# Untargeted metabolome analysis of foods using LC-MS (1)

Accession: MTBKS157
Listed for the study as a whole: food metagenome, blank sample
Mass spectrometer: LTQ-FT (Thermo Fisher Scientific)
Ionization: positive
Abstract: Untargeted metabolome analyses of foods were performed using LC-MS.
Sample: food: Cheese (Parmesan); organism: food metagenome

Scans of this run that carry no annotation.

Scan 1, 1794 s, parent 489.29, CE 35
148.03 183
215.14 44
229.16 274
243.12 304
246.11 21
247.18 999
260.57 53
261.21 79
296.12 196
297.16 41
324.11 618
342.08 768
372.34 21
431.93 21
442.79 29
453.24 26
454.22 29
471.19 365
472.15 50
477.14 31

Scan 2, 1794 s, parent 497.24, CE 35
213.08 22
226.98 56
228.11 57
230.11 141
286.17 43
312.07 25
336.23 30
342.18 136
343.29 127
353.05 33
354.09 22
363.16 29
381.22 715
382.32 999
422.38 44
452.39 37
479.14 78
480.42 27

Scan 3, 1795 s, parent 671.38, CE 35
207.88 28
213.06 52
227.25 31
244.30 149
254.88 61
270.00 42
272.16 339
282.46 34
300.14 280
336.45 57
354.42 171
355.24 488
372.23 103
373.19 119
411.32 238
428.34 999
485.14 38
497.47 99
522.45 29
559.17 65
636.35 106
654.48 261

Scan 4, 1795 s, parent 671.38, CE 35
244.05 124
254.92 289
272.25 456
273.04 256
299.81 286
301.48 104
310.12 143
350.27 126
354.36 473
355.30 307
356.29 71
372.33 538
373.30 173
384.58 110
410.94 86
412.36 279
428.21 657
429.29 999
566.88 292
654.48 533
655.61 656
664.30 166

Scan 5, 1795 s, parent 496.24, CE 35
227.02 40
230.14 65
335.24 33
336.26 20
342.18 106
343.28 47
353.26 25
363.20 48
381.20 999
382.28 602
452.31 26
478.31 34
479.24 40
480.27 35
484.29 27

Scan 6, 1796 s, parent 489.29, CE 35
147.94 109
197.18 35
215.32 132
229.24 696
243.01 508
244.25 139
247.13 999
261.07 294
296.11 303
314.26 78
324.07 778
342.17 757
401.15 52
414.70 85
416.37 117
445.50 72
453.37 88
455.32 79
459.34 98
471.32 428
472.15 253
480.07 227

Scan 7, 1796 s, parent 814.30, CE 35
318.39 719
449.39 116
521.08 775
572.63 414
600.66 272
652.64 348
679.46 148
682.93 248
741.16 424
748.11 110
774.63 295
796.14 999
797.65 520

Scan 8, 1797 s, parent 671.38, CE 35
207.99 72
225.98 169
244.29 204
255.15 524
272.19 330
300.13 545
317.32 45
336.28 84
354.29 547
355.30 576
367.18 54
372.43 95
382.99 163
394.40 46
411.36 122
428.32 999
485.43 116
495.78 43
526.27 125
636.50 201
654.02 298
654.64 351

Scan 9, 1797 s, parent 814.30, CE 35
242.96 237
318.14 252
471.37 550
497.02 344
521.51 207
603.46 928
746.88 999
772.12 306
796.16 265

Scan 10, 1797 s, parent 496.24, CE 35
227.15 56
228.11 33
229.18 29
230.17 121
232.19 23
278.49 32
336.20 30
342.18 75
343.17 83
354.20 58
363.25 36
364.62 32
381.19 866
382.22 999
414.34 49
446.97 26
451.10 23
478.04 39
479.09 72
480.28 38

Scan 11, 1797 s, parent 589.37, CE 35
241.09 26
243.12 55
260.94 58
302.20 21
323.47 32
351.97 23
355.42 49
441.23 37
458.40 162
476.45 999
477.33 68
506.31 28
517.32 46
531.09 28
545.47 45
554.31 52
558.77 20
568.12 36
571.32 61
572.36 67

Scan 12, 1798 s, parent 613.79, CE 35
173.23 148
211.22 177
348.30 264
353.17 258
372.23 319
375.19 244
389.34 397
400.69 255
448.40 166
466.26 302
499.53 472
508.34 161
515.70 250
523.49 159
530.80 285
562.54 945
567.18 233
569.38 298
578.33 144
595.23 999
596.38 512
604.73 553

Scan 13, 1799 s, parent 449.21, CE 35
240.31 36
251.16 87
268.22 283
269.23 30
279.29 28
286.20 999
287.32 50
318.03 22
389.22 43
413.23 45
414.59 45
415.38 66
428.15 23
430.22 52
431.17 201
432.26 150
433.40 25

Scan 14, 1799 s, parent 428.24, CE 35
185.19 20
211.20 41
217.16 39
244.11 999
245.23 29
300.22 32
312.63 26
313.71 46
314.40 31
315.03 41
382.60 37
410.36 70
416.80 28
421.55 21

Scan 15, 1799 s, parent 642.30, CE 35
244.46 111
252.44 138
274.00 783
292.05 999
328.07 207
348.22 170
412.31 129
415.68 168
430.39 92
474.53 100
514.44 506
552.13 278
561.25 990
563.01 165
576.51 108
580.46 98
596.81 180
624.20 251
627.17 447
631.50 149
633.79 115
635.88 105

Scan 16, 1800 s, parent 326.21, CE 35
183.12 170
211.07 999
213.11 428
317.46 21

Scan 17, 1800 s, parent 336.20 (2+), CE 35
272.21 68
300.19 88
318.09 60
327.75 999
328.38 200
372.27 104
485.44 24
540.31 30

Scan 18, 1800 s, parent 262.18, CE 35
129.01 127
129.99 152
147.10 35
148.07 39
244.10 999
245.09 54

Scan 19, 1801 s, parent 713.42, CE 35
225.86 89
313.51 44
339.26 108
422.34 26
438.30 27
468.27 31
469.49 93
486.33 999
549.68 33
566.46 90
585.44 78
637.44 29
669.03 50
678.78 95
695.49 58

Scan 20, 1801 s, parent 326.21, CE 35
183.01 102
211.13 999
213.10 423

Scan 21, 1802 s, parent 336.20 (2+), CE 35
272.20 26
300.12 50
318.18 38
327.86 999
372.27 61
485.39 30
540.36 25

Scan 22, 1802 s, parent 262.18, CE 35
129.04 343
130.07 321
131.01 24
146.99 100
148.12 93
199.16 23
243.16 84
244.12 999
245.20 68

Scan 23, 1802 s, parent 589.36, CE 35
241.13 36
271.20 51
354.29 25
357.28 28
371.47 28
372.14 37
373.45 52
390.32 28
417.91 62
425.38 30
430.61 28
441.37 70
458.48 124
476.43 999
477.53 29
530.31 85
545.53 66
554.93 44
571.37 44
572.57 48
573.61 41
579.93 42

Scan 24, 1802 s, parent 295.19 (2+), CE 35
173.12 162
201.03 457
263.14 35
274.41 76
277.10 22
286.21 349
286.85 39
289.40 32
302.99 47
369.82 26
389.35 999
390.45 40
434.34 169
458.46 22

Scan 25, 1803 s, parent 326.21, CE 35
183.11 166
210.99 999
213.10 401

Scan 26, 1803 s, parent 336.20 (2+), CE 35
272.28 22
300.08 55
318.21 28
327.85 999
372.29 72
485.30 36

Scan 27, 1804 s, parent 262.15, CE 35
83.98 35
128.98 426
130.10 327
131.08 21
146.99 161
148.05 63
226.14 21
243.11 310
244.11 999
245.14 56

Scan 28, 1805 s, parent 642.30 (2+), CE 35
269.28 60
274.11 342
292.11 95
314.26 77
382.25 100
469.08 78
511.13 175
513.52 110
524.51 51
535.00 42
561.49 192
562.39 76
627.54 95
633.63 86
747.52 71
830.49 840
886.83 50
891.65 43
917.12 79
967.00 113
969.61 53
992.45 999

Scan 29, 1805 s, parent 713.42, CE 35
226.02 108
261.24 29
339.18 89
438.06 44
468.22 21
486.41 999
547.52 21
549.37 68
566.40 95
585.43 101
660.32 21
695.74 21
696.56 98

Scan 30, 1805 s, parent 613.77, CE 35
292.28 850
302.45 539
340.82 999
386.38 640
395.25 612
406.15 409
412.39 347
422.14 438
449.38 155
523.31 752
558.83 375
561.50 668
578.30 521
591.24 526
597.37 274
604.30 823

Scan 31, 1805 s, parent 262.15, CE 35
129.08 250
130.01 283
147.01 76
147.93 55
199.08 21
226.23 30
243.40 108
244.11 999
245.11 38

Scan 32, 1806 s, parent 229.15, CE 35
86.00 999
115.83 65
117.24 87
118.09 266
140.86 27
168.08 40
185.14 748
186.71 53
199.42 35
202.94 62
213.11 546
214.11 23
219.30 36
222.14 48
223.18 22

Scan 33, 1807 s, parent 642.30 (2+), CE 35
207.84 50
261.14 145
274.30 115
292.11 256
379.20 67
429.47 49
527.90 56
561.18 142
567.27 51
598.34 86
606.29 74
612.13 62
624.52 103
627.58 83
727.64 85
818.01 120
830.43 684
886.74 93
969.88 120
970.62 78
992.46 999
1121.69 51

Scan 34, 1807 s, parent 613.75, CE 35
228.38 109
261.34 128
269.25 101
385.94 232
400.26 250
411.32 246
422.38 566
432.60 170
466.17 369
476.74 556
491.45 219
496.45 168
499.40 491
535.78 103
539.06 102
569.29 121
578.35 175
579.33 128
587.17 999
595.29 355
596.58 336
604.32 427

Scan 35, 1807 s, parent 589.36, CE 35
241.01 27
271.44 24
355.45 34
372.41 42
432.36 27
458.37 155
459.38 60
476.37 999
477.43 63
481.52 29
526.43 21
537.20 22
545.47 38
571.36 58
572.40 83

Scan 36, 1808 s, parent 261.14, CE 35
83.98 30
129.08 562
130.01 48
147.06 146
243.09 999
244.21 66

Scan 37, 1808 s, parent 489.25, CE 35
148.03 61
226.04 26
228.93 96
243.05 127
244.13 170
246.32 174
247.21 530
296.28 32
297.33 42
324.15 260
341.57 65
342.22 340
358.28 56
359.15 136
427.49 22
444.28 136
453.29 59
454.22 81
456.09 29
471.22 333
472.18 999

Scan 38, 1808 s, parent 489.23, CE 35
148.16 73
212.20 28
226.22 34
229.07 89
243.04 222
244.14 305
246.23 219
247.10 559
296.05 82
297.13 30
324.06 371
342.03 469
358.29 166
359.28 92
443.23 29
444.06 152
453.11 65
454.16 69
455.26 62
470.68 139
471.41 491
472.35 999

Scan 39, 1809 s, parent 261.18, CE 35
83.97 24
128.97 611
130.08 47
147.03 167
198.10 21
243.10 999
244.19 56

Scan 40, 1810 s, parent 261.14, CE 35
83.99 32
128.95 593
129.97 41
147.06 170
198.14 23
243.12 999
244.18 65

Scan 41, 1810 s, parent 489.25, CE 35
147.95 93
212.15 35
225.91 39
228.11 24
229.19 57
243.11 177
244.10 247
246.10 233
247.19 510
296.00 83
324.12 363
329.89 29
342.05 307
358.21 86
359.29 81
443.21 37
444.17 159
453.25 44
454.11 32
455.24 36
471.22 552
472.26 999

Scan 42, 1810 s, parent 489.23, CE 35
148.04 58
229.08 68
242.99 116
244.11 253
246.20 180
247.19 451
261.26 36
296.12 69
324.08 290
341.41 77
342.15 251
358.23 113
359.17 98
444.25 85
453.24 28
454.14 25
455.34 28
471.10 453
472.20 999

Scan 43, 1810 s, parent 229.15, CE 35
85.98 999
115.91 55
117.00 52
118.03 157
140.89 31
168.00 26
185.11 695
200.17 27
202.82 21
213.00 499

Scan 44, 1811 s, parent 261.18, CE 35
83.96 33
128.98 602
130.02 42
147.05 159
198.08 21
243.12 999
244.26 61

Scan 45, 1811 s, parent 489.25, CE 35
148.05 87
215.27 44
229.06 151
243.07 149
244.16 260
246.15 146
247.07 508
261.21 40
296.04 44
324.01 262
341.41 56
342.18 213
358.25 205
359.30 87
384.85 30
443.55 39
444.38 82
453.43 72
454.31 67
470.55 74
471.45 419
472.33 999

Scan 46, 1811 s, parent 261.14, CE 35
83.93 38
129.07 744
130.07 51
147.05 195
198.07 28
243.09 999
244.15 98

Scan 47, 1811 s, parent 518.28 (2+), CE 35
231.15 74
266.24 85
394.35 90
395.33 109
446.19 75
450.76 90
451.51 225
459.88 996
460.51 192
468.78 76
472.28 999
473.40 151
500.54 150
501.41 121
509.69 666
546.45 149
547.44 252
564.37 903
565.45 137
770.43 243
789.50 172
790.60 131

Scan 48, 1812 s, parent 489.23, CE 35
148.02 66
215.21 25
225.96 29
229.17 48
242.95 149
244.17 277
246.12 246
247.09 443
261.22 29
296.19 64
324.03 256
342.06 379
357.46 36
358.18 109
359.17 144
443.63 37
444.25 125
453.31 48
454.15 50
455.17 35
471.22 424
472.28 999

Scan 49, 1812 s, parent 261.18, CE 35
83.92 33
129.02 750
130.07 37
147.06 181
198.06 31
243.13 999
244.23 80

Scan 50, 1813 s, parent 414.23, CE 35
244.16 999

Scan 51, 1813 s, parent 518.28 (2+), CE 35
229.02 54
231.23 55
355.38 90
394.21 73
395.43 102
445.92 100
450.98 81
451.60 52
460.04 999
472.29 566
473.35 109
500.65 112
509.38 157
510.07 364
546.45 95
547.40 178
564.46 482
565.56 157
642.41 75
770.38 87
789.50 180
790.47 65

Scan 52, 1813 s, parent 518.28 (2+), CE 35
266.23 78
394.32 160
395.39 97
445.89 110
451.24 283
452.09 75
459.86 999
460.48 367
468.92 149
472.33 989
473.36 212
501.02 224
509.42 276
510.07 586
546.45 114
547.39 331
564.45 829
565.49 285
636.22 68
642.29 99
770.57 161
789.61 175

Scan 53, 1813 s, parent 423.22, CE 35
129.98 205
147.03 999
247.25 32
249.09 90
260.13 65
273.23 36
277.07 323
292.15 43
295.06 149
339.03 25
354.11 22
366.67 43
379.28 30
385.17 21
387.19 84
405.29 211
406.23 55
414.26 68

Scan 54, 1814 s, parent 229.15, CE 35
69.97 61
85.98 61
115.91 999
183.06 50
211.13 25

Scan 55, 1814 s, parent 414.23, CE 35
244.11 999

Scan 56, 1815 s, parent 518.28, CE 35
231.10 102
266.30 134
355.30 91
375.95 70
378.22 52
394.33 163
395.31 59
403.29 65
437.66 66
442.84 66
445.77 143
451.01 260
454.16 53
459.83 999
460.44 222
468.77 52
472.34 923
473.43 187
492.13 63
500.30 48
501.07 236
509.68 842

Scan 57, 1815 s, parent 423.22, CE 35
129.03 33
130.00 325
146.95 999
202.34 35
247.35 35
249.23 29
260.29 31
277.02 330
292.40 38
294.66 76
295.30 174
307.99 24
310.14 35
339.26 25
369.37 21
378.39 22
387.19 58
405.26 194
406.24 124
410.77 55

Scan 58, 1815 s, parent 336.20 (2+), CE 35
272.22 34
300.13 48
327.90 999
328.77 37
372.33 81
485.45 32

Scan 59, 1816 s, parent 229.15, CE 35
69.92 53
86.06 38
116.03 999
183.12 45
211.16 24

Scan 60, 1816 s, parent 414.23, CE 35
244.09 999

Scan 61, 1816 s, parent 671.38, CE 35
209.30 86
210.14 104
226.26 102
244.12 357
255.26 186
272.10 270
273.36 119
300.09 567
301.10 229
354.32 367
355.40 566
356.31 177
372.27 197
411.31 259
412.29 160
428.22 999
429.29 634
485.36 101
566.78 77
653.71 95
654.47 250
655.46 102

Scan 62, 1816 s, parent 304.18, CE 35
133.01 169
216.03 29
244.16 226
245.20 819
262.49 30
286.23 107
287.19 999

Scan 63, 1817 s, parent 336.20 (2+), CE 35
272.23 28
300.09 54
327.86 999
328.91 23
372.26 84
485.33 29
540.35 23
